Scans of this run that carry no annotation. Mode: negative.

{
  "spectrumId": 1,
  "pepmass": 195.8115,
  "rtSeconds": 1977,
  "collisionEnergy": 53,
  "ms2": [[195.811,284],[187.073,211],[160.843,999],[142.030,223],[91.992,218],[89.863,207],[61.988,379],[50.966,153]]
}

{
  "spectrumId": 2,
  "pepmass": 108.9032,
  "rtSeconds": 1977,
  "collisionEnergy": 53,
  "ms2": [[91.992,999],[81.372,429],[63.375,442],[63.191,416],[62.227,410],[50.596,372]]
}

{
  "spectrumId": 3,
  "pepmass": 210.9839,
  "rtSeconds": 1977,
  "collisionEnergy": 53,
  "ms2": [[91.993,999],[91.988,598],[68.996,821],[58.075,413]]
}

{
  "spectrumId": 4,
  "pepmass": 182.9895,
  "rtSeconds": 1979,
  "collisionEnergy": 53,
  "ms2": [[112.987,276],[68.996,999]]
}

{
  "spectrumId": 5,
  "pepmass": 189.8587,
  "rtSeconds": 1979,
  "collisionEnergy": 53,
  "ms2": [[189.859,70],[161.877,409],[143.866,534],[91.992,79],[69.095,37],[61.988,999],[50.959,31]]
}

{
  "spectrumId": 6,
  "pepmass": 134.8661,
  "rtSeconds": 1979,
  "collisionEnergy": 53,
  "ms2": [[134.867,999],[99.927,137],[92.026,142],[66.010,54],[65.015,82],[63.985,50]]
}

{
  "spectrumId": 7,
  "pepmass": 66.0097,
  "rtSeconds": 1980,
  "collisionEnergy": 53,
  "ms2": [[66.010,999]]
}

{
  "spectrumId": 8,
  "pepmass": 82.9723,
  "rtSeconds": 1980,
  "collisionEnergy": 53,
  "ms2": [[60.015,944],[56.055,936],[52.934,999]]
}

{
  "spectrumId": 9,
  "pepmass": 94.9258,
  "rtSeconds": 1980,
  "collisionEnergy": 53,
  "ms2": [[94.926,999],[93.350,409],[87.509,358],[85.221,360],[76.569,351],[75.560,331],[75.542,334],[64.434,330]]
}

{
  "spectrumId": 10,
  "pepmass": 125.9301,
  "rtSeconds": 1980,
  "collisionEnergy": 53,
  "ms2": [[125.931,999],[74.051,207],[65.999,512],[64.899,183],[54.971,241]]
}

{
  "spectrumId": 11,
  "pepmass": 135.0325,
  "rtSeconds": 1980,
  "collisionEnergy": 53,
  "ms2": [[135.033,872],[99.927,549],[92.026,999],[81.985,343],[65.015,918],[61.988,442]]
}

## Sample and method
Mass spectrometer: Thermo Q Exactive Orbitrap
Study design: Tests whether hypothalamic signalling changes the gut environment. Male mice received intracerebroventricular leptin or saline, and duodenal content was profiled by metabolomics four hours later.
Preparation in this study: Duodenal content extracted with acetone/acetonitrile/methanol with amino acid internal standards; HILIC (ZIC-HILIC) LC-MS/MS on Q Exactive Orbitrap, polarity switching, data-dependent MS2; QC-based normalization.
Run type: pooled QC
Run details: sample source: Quality Control; treatment group: Quality Control; material: Duodenum
Project: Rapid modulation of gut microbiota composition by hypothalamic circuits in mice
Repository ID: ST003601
